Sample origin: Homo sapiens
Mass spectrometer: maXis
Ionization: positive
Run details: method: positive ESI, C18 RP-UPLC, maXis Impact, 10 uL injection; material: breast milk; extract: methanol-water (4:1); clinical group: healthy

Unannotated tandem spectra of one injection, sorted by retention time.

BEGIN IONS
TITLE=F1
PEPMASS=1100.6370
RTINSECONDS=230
1100.635 999
995.059 200
994.559 320
994.058 250
975.596 108
974.602 147
889.996 141
889.497 264
888.989 405
875.523 129
762.460 157
553.310 118
552.313 343
454.253 113
453.244 373
423.293 271
415.239 197
414.234 893
395.297 109
355.180 101
354.180 206
325.188 117
310.213 530
226.122 136
218.114 187
213.160 259
211.145 294
183.149 369
END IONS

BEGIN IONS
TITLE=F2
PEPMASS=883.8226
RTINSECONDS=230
862.476 862
804.435 485
729.401 796
658.368 376
638.853 488
615.357 366
589.823 369
589.322 569
572.832 432
572.329 801
449.238 430
448.228 433
426.233 540
413.732 445
341.215 434
298.175 396
282.184 565
280.165 821
252.113 492
230.115 379
227.176 501
211.142 505
205.119 826
199.180 807
197.128 463
183.147 599
169.133 999
136.075 489
END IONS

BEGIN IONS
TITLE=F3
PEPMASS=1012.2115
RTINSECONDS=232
996.028 321
834.442 320
783.409 463
782.912 359
764.412 453
763.410 757
735.904 520
735.409 598
729.404 327
711.397 254
701.875 255
687.378 270
644.835 346
598.321 438
523.297 264
522.795 679
485.234 765
426.235 604
372.150 999
316.188 324
298.177 309
280.166 463
243.108 905
226.082 366
211.146 308
197.128 505
169.133 372
132.077 325
END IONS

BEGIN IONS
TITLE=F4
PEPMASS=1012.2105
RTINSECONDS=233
995.513 235
834.445 237
783.412 308
782.912 323
764.407 260
763.406 593
735.911 345
735.405 480
729.401 337
701.370 304
645.336 452
644.833 450
598.321 250
567.289 262
522.796 239
485.236 570
448.232 376
426.235 531
408.224 357
372.152 844
316.190 245
298.177 266
282.182 238
280.163 317
243.109 999
230.113 293
169.136 315
132.077 322
END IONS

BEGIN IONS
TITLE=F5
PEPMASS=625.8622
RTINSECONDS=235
624.035 298
623.034 999
622.028 249
559.011 30
542.009 48
541.005 163
540.010 34
478.978 37
477.997 42
456.996 45
453.244 52
414.978 31
354.175 97
287.949 33
261.123 53
233.128 62
226.117 34
183.150 31
116.071 50
END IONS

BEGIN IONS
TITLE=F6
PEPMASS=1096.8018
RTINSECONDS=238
1096.794 128
1067.216 106
1053.781 213
654.290 83
555.229 141
533.277 166
532.274 734
527.229 96
514.265 217
504.283 175
433.209 273
415.198 82
405.211 137
392.161 135
361.189 146
360.192 706
332.195 264
299.140 85
278.149 94
270.146 162
262.124 95
261.122 999
234.131 89
233.129 547
229.101 283
201.104 181
145.098 90
136.074 119
END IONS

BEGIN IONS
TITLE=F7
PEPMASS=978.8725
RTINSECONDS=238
978.878 639
974.009 266
973.512 249
792.497 521
680.418 339
679.419 504
580.346 495
481.324 262
481.275 239
480.323 602
478.266 265
409.277 235
368.236 239
367.235 999
351.205 215
340.187 276
313.188 702
310.211 257
297.159 213
269.168 244
268.163 928
227.110 223
226.118 747
198.124 203
185.128 311
169.133 315
169.098 387
101.070 230
END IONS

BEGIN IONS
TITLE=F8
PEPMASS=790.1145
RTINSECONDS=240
790.112 790
770.469 256
754.445 143
753.443 432
732.333 137
725.444 182
641.367 179
640.370 443
626.383 161
583.364 162
582.359 623
508.227 215
507.223 483
484.789 234
444.237 207
339.202 384
286.139 137
268.128 175
245.127 278
244.165 999
243.109 167
226.152 141
226.119 724
217.134 234
199.107 214
181.095 203
171.113 147
129.101 304
END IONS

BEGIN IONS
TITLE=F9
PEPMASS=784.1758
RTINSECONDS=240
729.405 295
701.376 292
645.333 264
615.359 193
598.325 234
519.267 251
485.233 587
464.225 289
448.227 528
379.170 203
372.154 777
365.207 303
334.189 329
298.176 246
282.181 210
280.166 677
252.108 326
243.108 999
230.112 257
226.083 372
211.143 364
205.118 642
197.127 379
183.149 458
169.132 339
136.075 397
132.074 245
110.071 375
END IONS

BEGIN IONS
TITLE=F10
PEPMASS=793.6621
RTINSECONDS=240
791.113 220
790.780 655
790.450 368
790.109 498
754.446 188
753.440 306
732.333 295
641.363 232
640.363 242
612.362 196
583.371 257
582.357 491
508.224 252
507.223 376
372.146 194
339.200 340
296.175 241
268.126 197
244.166 999
243.110 367
226.118 503
226.083 220
217.133 270
197.102 187
181.097 200
169.132 200
132.078 256
129.102 459
END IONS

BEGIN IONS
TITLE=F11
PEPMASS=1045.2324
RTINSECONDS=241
933.511 272
863.479 281
862.480 614
785.443 281
784.940 331
729.406 376
701.384 313
687.379 265
666.354 285
645.337 307
644.829 337
598.323 425
572.329 349
485.235 751
448.228 346
426.233 516
372.151 869
298.177 319
280.165 460
252.107 298
243.108 999
226.083 370
211.144 264
205.118 335
197.129 348
183.151 261
169.133 343
132.076 243
END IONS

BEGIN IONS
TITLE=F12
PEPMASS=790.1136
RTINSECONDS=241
790.112 999
770.466 349
753.441 411
725.446 251
641.362 269
640.877 261
640.367 522
626.386 344
612.359 353
583.362 211
582.357 850
545.298 208
508.221 286
507.221 667
484.787 224
444.247 270
357.252 224
339.202 454
296.171 235
245.129 299
244.165 940
226.119 774
226.079 243
217.134 379
214.128 210
199.106 341
130.105 202
129.102 568
END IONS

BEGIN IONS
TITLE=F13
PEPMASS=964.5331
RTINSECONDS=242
933.514 303
874.977 309
863.478 285
862.472 561
785.445 304
730.399 261
729.404 490
572.830 504
572.329 507
523.783 259
470.269 274
448.227 370
426.233 593
408.223 358
357.219 258
356.215 694
298.177 426
282.181 405
280.166 999
252.108 270
243.133 906
230.113 452
215.140 686
205.119 463
197.128 745
183.148 389
169.133 485
136.075 590
END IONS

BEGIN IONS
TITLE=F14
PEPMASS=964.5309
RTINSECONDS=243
933.512 321
865.461 305
863.483 307
862.474 619
759.915 256
729.401 461
710.402 256
580.332 316
577.306 255
572.831 582
572.327 791
464.224 300
456.270 360
448.231 385
426.236 836
379.169 252
356.220 434
282.181 378
280.165 902
243.135 999
230.113 277
215.136 424
211.142 304
205.116 491
197.127 419
183.150 400
169.131 576
136.076 444
END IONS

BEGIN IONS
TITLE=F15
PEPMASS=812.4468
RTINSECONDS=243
758.422 386
757.914 448
729.403 873
711.400 561
691.351 383
598.321 480
519.268 520
485.233 841
468.205 374
448.231 677
426.237 452
413.733 452
372.154 374
365.209 492
356.194 420
298.176 538
282.180 641
280.165 999
252.108 606
230.114 565
228.135 543
211.143 590
205.118 951
197.128 488
183.147 747
169.132 600
136.075 812
101.072 374
END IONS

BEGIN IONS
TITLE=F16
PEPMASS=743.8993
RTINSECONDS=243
733.330 146
732.340 256
583.361 128
582.359 500
508.229 199
507.221 379
461.219 143
399.223 121
382.217 211
381.212 294
341.144 134
340.198 120
339.199 502
312.195 253
286.141 733
268.129 999
258.144 145
250.116 173
245.127 334
244.165 653
242.111 243
226.119 624
217.134 286
199.106 134
185.093 545
169.133 162
168.066 145
157.096 227
END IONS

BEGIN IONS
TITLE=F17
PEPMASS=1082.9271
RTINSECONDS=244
1043.554 496
939.534 474
863.473 432
862.477 723
839.962 420
785.444 728
784.939 760
757.919 413
740.372 445
729.396 506
711.408 469
701.883 430
701.380 606
598.317 742
572.828 483
572.328 537
485.236 999
426.234 898
415.255 430
408.223 498
356.191 726
298.174 649
280.167 810
230.113 486
228.130 404
205.117 447
197.128 695
183.151 398
END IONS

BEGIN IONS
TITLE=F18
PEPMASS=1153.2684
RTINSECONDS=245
1145.668 236
1144.654 639
1143.654 999
1081.567 234
933.513 258
863.475 285
862.483 802
837.433 266
786.430 214
785.947 279
785.439 340
784.939 424
729.404 296
691.347 310
636.369 206
611.268 248
572.830 358
572.329 270
498.179 339
426.233 822
415.253 287
365.211 220
298.174 330
280.167 242
252.105 238
205.117 507
169.133 231
136.078 258
END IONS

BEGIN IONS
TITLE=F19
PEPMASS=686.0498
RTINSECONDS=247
656.382 150
583.364 218
582.356 475
545.291 194
544.790 403
508.228 210
507.223 576
441.252 175
341.147 149
339.203 369
328.168 561
311.208 160
310.211 199
268.131 166
245.128 480
244.165 858
242.186 157
229.100 135
227.124 153
226.119 999
217.133 683
198.122 232
197.128 300
181.096 172
169.134 309
129.101 325
120.080 160
104.053 149
END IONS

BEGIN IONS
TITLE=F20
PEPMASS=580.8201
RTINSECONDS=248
509.290 70
494.235 140
476.238 90
472.205 336
466.248 73
450.218 72
446.925 93
431.201 69
411.490 85
403.210 80
385.183 75
376.191 108
365.235 73
358.175 108
330.166 73
260.998 70
251.155 173
229.118 226
223.155 176
202.121 97
201.122 999
198.090 102
184.151 76
183.113 90
178.135 90
166.060 73
116.070 568
110.070 274
END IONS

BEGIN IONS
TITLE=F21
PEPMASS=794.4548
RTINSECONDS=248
785.455 166
784.462 170
760.421 172
759.415 421
727.905 226
675.387 103
674.070 102
661.348 389
660.348 999
648.441 180
453.245 233
436.252 124
400.226 263
397.227 117
383.198 174
355.172 105
354.178 437
323.171 336
227.118 115
226.117 850
211.143 186
198.122 176
197.127 96
185.127 187
183.148 157
157.133 183
136.075 100
115.088 175
END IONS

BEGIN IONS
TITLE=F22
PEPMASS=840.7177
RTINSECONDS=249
814.957 424
814.464 396
729.403 673
711.402 410
666.362 408
598.316 654
572.327 479
448.231 589
426.232 536
413.729 352
372.152 347
365.706 346
365.209 377
298.174 391
282.181 504
280.165 999
252.108 406
243.109 586
230.113 635
227.175 742
211.144 644
205.118 944
199.181 665
197.128 476
183.149 706
169.132 653
136.075 504
110.071 410
END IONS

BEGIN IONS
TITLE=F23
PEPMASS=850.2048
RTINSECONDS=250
598.320 178
581.294 230
485.237 220
470.271 147
448.236 190
415.248 169
379.178 149
372.153 233
356.187 140
342.219 188
341.218 191
282.176 171
258.106 215
252.106 145
243.110 331
230.114 173
228.178 202
228.130 142
227.175 421
226.083 207
211.142 351
211.107 139
205.118 269
200.180 177
199.179 999
183.149 411
110.071 353
101.070 134
END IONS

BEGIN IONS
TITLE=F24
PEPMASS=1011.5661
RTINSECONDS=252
946.539 160
905.479 79
773.925 137
773.426 123
743.929 83
721.429 85
688.385 243
687.882 600
687.382 999
624.373 86
601.324 247
600.315 483
511.286 159
501.246 139
469.275 227
440.251 120
437.258 125
436.256 262
390.213 106
327.168 92
323.173 171
309.158 184
257.125 164
244.166 223
226.118 313
217.137 77
198.123 130
183.147 96
END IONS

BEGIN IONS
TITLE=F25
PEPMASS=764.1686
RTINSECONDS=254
762.438 166
754.443 175
753.444 377
668.398 268
640.880 255
640.376 618
626.387 184
612.368 185
555.318 288
508.225 310
507.223 653
444.239 367
339.240 232
339.203 207
330.167 238
296.170 163
268.128 179
245.129 592
244.093 425
227.067 344
226.155 513
226.117 999
217.133 645
198.126 190
185.091 237
133.060 819
129.102 270
120.080 321
END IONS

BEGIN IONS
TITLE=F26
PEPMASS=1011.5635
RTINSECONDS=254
946.538 170
905.484 184
841.451 123
773.927 97
762.423 186
688.380 232
687.880 999
687.382 883
601.322 233
600.314 399
572.324 133
511.291 308
501.250 233
494.276 108
487.228 113
470.280 117
469.278 136
436.260 535
373.184 117
327.163 130
323.171 166
309.155 169
257.125 226
244.165 248
226.118 399
198.127 136
169.130 98
115.086 96
END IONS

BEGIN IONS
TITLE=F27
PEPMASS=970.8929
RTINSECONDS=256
937.023 222
894.021 493
893.526 306
875.536 210
787.940 449
762.452 259
552.315 515
503.241 303
453.245 576
423.299 413
390.160 792
374.135 201
373.137 567
355.121 258
354.174 674
325.190 210
310.213 999
276.116 707
259.094 777
258.108 742
243.108 644
241.078 223
226.120 384
213.159 673
211.145 493
197.129 200
185.164 430
183.148 556
END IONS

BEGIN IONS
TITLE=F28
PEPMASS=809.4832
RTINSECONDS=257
787.442 274
762.456 248
682.874 147
682.379 146
663.383 273
633.351 149
564.301 199
553.314 157
552.314 534
453.245 999
425.250 158
423.293 189
396.219 226
355.180 232
354.177 916
325.186 342
310.212 455
245.188 335
233.132 151
226.120 519
213.160 690
211.146 400
198.128 193
197.131 200
185.166 558
183.148 873
157.133 237
86.097 160
END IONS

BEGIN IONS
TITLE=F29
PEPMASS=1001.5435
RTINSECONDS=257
933.512 403
862.476 536
785.438 347
784.949 457
729.410 530
694.384 337
636.352 325
580.328 726
573.324 371
572.824 461
572.328 999
467.250 833
448.229 396
427.234 348
426.231 719
415.256 324
408.217 368
354.163 636
298.176 406
282.181 655
280.164 867
252.108 404
244.126 390
230.109 497
205.117 587
183.149 555
169.133 819
136.075 684
END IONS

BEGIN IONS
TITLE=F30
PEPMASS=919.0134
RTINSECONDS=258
764.414 218
763.412 417
729.400 418
638.416 245
577.314 342
567.291 285
526.339 260
525.337 303
523.800 206
523.292 426
522.795 292
464.221 205
456.275 213
448.236 408
426.237 269
412.257 561
411.295 198
384.259 222
365.206 439
299.171 921
282.188 283
280.166 580
252.109 333
230.114 318
228.133 999
197.128 482
183.147 338
169.133 395
END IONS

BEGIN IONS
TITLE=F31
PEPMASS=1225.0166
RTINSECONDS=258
1225.004 590
1102.623 154
1102.111 190
1044.589 248
764.401 150
763.412 165
740.365 149
638.414 270
526.348 177
525.340 304
511.356 158
497.350 191
426.264 181
426.235 209
414.247 174
412.256 424
384.259 261
313.188 311
300.169 147
299.172 999
298.213 281
252.106 233
229.139 260
228.136 620
211.140 250
211.106 206
200.103 205
168.064 181
END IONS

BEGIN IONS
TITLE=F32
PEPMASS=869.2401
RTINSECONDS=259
862.480 932
814.957 337
740.372 309
729.405 611
711.402 362
598.314 325
577.303 363
572.331 423
485.237 371
448.229 797
426.232 463
334.186 406
298.178 580
282.180 490
280.163 735
252.110 393
243.108 318
230.113 470
227.176 999
211.144 648
205.118 817
199.181 867
197.130 627
183.148 779
169.133 523
136.076 536
110.072 377
101.071 323
END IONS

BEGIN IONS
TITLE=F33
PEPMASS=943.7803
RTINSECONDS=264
933.505 177
862.473 339
729.406 406
691.343 171
572.329 328
525.336 372
448.231 289
426.271 175
426.235 170
412.256 372
365.707 162
365.206 189
299.171 681
298.209 211
298.175 216
282.180 205
280.164 530
261.122 175
252.107 242
233.125 254
230.112 227
228.133 999
211.142 374
205.117 416
197.127 271
183.148 343
169.133 217
117.101 186
END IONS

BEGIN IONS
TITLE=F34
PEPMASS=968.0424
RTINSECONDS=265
763.409 803
729.401 792
721.461 636
659.889 419
608.374 516
603.345 500
567.288 459
523.298 585
522.795 999
509.307 582
495.292 510
448.228 613
426.234 873
396.223 675
365.203 424
341.182 517
325.185 687
298.175 711
282.179 482
280.164 991
252.107 441
230.112 609
226.118 826
211.143 537
197.128 976
183.148 709
169.133 877
136.074 623
END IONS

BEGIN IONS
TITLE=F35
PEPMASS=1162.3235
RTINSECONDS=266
1059.620 163
1055.602 132
1052.601 297
1051.596 551
1000.070 136
999.561 256
999.058 195
905.486 134
697.373 146
688.385 424
687.884 768
687.380 999
625.370 125
624.367 453
512.292 178
511.286 549
469.275 345
440.251 180
436.255 251
422.236 139
355.232 125
327.165 438
323.169 138
309.157 203
244.167 183
226.117 615
211.146 110
183.148 194
END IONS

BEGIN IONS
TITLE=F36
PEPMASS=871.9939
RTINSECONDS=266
841.455 171
721.425 151
697.372 249
696.407 157
688.382 153
687.878 398
687.380 442
624.370 238
598.306 204
512.290 157
511.286 289
470.247 186
469.276 448
440.250 157
436.253 331
422.239 218
355.233 286
327.166 257
323.172 358
309.154 136
244.167 532
227.120 142
226.118 999
199.179 152
198.124 225
183.149 515
159.087 144
115.085 184
END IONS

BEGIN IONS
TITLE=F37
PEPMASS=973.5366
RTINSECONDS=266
973.529 695
834.545 305
834.451 305
764.403 330
763.408 505
729.406 419
721.455 467
622.390 310
608.382 398
603.855 326
603.346 285
522.791 432
509.311 363
495.292 402
448.226 401
426.232 385
396.223 403
341.182 457
325.185 708
298.176 300
280.164 508
252.105 372
226.117 287
211.145 529
197.127 999
183.148 468
169.134 707
110.071 372
END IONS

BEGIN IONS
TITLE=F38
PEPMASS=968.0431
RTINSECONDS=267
834.444 318
764.416 389
763.405 688
729.402 482
721.458 345
608.373 377
567.289 372
523.296 332
522.793 682
509.310 506
495.289 423
448.226 484
426.231 432
396.226 579
365.206 483
341.179 547
325.188 489
298.173 372
282.182 351
280.164 603
252.109 510
230.111 543
226.118 999
211.144 634
197.129 870
183.148 541
169.132 759
136.075 370
END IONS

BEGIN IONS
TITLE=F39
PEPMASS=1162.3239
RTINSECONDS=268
1072.075 201
1053.599 215
1052.594 262
1051.598 439
999.563 184
999.073 298
688.383 195
687.886 999
687.385 780
625.367 195
624.379 426
511.285 422
469.281 217
452.249 350
436.251 259
410.237 328
366.137 219
355.237 220
339.194 193
339.168 264
327.166 250
309.154 282
299.208 197
282.178 351
244.161 317
226.119 740
204.085 445
183.148 496
END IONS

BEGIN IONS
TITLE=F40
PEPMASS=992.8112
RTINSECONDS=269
933.515 389
863.481 395
862.477 798
834.543 370
729.405 745
721.459 441
659.888 389
608.375 529
603.848 443
603.347 592
572.830 604
572.328 926
509.307 430
495.294 379
448.229 454
426.235 719
408.222 369
396.224 579
325.188 673
298.174 450
282.181 488
280.165 975
230.113 439
211.143 477
205.118 710
197.128 999
183.148 477
169.133 822
END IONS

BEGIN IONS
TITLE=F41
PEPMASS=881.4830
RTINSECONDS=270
809.614 170
720.388 142
655.383 153
626.872 126
622.344 125
564.277 123
511.289 164
474.283 150
440.252 162
438.263 143
437.259 123
436.256 245
429.241 229
341.182 403
339.169 172
323.171 365
295.179 131
244.169 126
226.120 999
212.142 167
205.094 125
198.124 218
183.147 254
168.064 137
159.093 175
143.119 126
115.086 166
101.069 145
END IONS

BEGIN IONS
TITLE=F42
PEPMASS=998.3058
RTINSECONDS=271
998.302 999
862.480 407
834.541 260
729.404 358
721.460 330
622.389 304
608.373 357
603.849 284
603.345 359
572.326 342
509.307 316
495.292 313
448.229 343
426.235 341
424.253 316
415.255 307
396.223 406
325.187 650
298.177 274
282.182 288
280.165 398
252.109 280
211.144 287
205.118 431
197.127 817
183.149 357
169.134 648
136.076 318
END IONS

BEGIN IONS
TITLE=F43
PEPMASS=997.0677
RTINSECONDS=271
862.476 569
834.543 325
729.402 427
721.463 494
622.391 330
608.375 397
603.849 358
603.346 480
572.828 345
572.329 449
509.306 420
495.291 449
456.273 329
448.231 480
426.232 427
424.254 397
396.224 572
325.187 585
298.175 463
280.167 569
252.109 423
230.112 354
211.143 536
205.118 497
197.128 831
183.149 630
169.133 999
136.075 469
END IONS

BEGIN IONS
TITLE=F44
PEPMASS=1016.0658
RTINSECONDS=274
973.287 298
863.477 201
862.472 435
729.400 309
622.389 421
572.826 275
572.331 442
566.328 255
509.307 642
448.230 233
426.233 265
415.254 254
397.228 193
396.224 839
325.186 999
298.177 223
282.179 280
280.164 305
268.164 343
230.114 213
211.143 477
205.117 449
197.128 487
183.147 367
171.111 206
169.132 924
143.119 280
136.074 196
END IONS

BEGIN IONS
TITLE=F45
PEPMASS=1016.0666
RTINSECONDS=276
862.474 299
763.409 276
677.395 218
623.401 250
572.824 246
572.328 358
566.324 331
510.312 221
509.307 652
485.230 249
410.237 357
396.224 403
367.232 291
325.188 530
318.143 235
282.181 259
268.165 332
252.108 243
226.118 815
211.146 556
198.125 266
197.126 415
183.148 999
171.113 321
169.133 956
143.116 252
136.075 220
110.072 246
END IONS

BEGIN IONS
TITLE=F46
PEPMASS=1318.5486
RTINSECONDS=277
1144.661 670
1143.652 823
956.560 326
956.073 341
906.024 414
873.564 361
863.481 384
862.479 592
785.448 393
784.941 620
572.330 839
552.312 400
486.268 359
469.266 326
468.264 534
453.250 442
426.238 324
387.204 565
369.190 731
354.175 763
325.186 383
300.171 629
280.166 337
272.174 523
226.118 999
183.149 508
169.131 334
141.104 354
END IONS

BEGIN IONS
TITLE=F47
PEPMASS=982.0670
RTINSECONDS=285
974.497 153
973.999 145
973.497 191
889.549 158
776.465 152
677.395 155
578.305 182
566.330 143
473.241 277
465.209 196
453.242 203
410.240 385
367.233 154
344.197 153
340.163 298
324.225 171
268.164 247
261.121 145
245.129 405
226.117 999
217.132 241
211.144 451
198.125 212
183.148 431
169.132 144
169.095 219
136.076 313
120.080 210
END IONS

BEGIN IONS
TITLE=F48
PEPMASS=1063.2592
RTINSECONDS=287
936.474 32
781.423 47
780.421 107
697.370 52
598.302 62
555.312 67
487.265 32
470.247 32
452.283 46
437.260 58
436.254 237
408.259 70
346.178 166
345.176 999
328.153 70
327.166 72
323.176 38
248.125 55
230.112 35
227.120 65
226.119 478
211.144 55
198.122 61
183.148 70
END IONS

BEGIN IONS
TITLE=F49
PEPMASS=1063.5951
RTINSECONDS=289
698.353 84
697.367 64
555.317 97
471.237 58
454.253 65
437.262 96
436.258 171
410.243 90
408.254 66
354.184 58
346.178 142
345.177 999
339.201 91
328.153 109
327.165 83
324.223 81
268.163 86
248.125 67
245.127 77
230.117 77
227.117 96
226.118 606
217.135 68
211.144 96
198.122 58
183.147 137
136.075 119
132.076 67
END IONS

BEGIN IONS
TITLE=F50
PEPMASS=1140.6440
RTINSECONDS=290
1059.612 200
1052.596 232
1051.594 506
862.479 281
697.370 245
696.408 257
625.374 242
624.371 510
512.285 207
511.286 403
453.243 344
436.254 311
426.236 309
422.239 193
355.233 220
354.176 368
327.168 203
323.173 292
298.178 176
280.167 175
227.172 236
226.118 999
211.182 297
211.145 323
197.128 253
183.149 684
169.133 242
101.072 257
END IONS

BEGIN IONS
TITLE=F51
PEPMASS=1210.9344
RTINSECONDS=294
1205.173 85
1204.674 79
1060.620 74
1059.620 126
947.541 75
946.533 74
697.367 96
688.893 124
688.381 345
687.883 782
687.380 999
625.373 76
624.375 148
598.303 111
511.288 312
469.278 139
440.249 115
437.257 87
436.252 284
408.259 88
327.166 152
323.171 195
309.154 154
244.165 195
226.118 470
211.142 109
198.123 86
183.149 163
END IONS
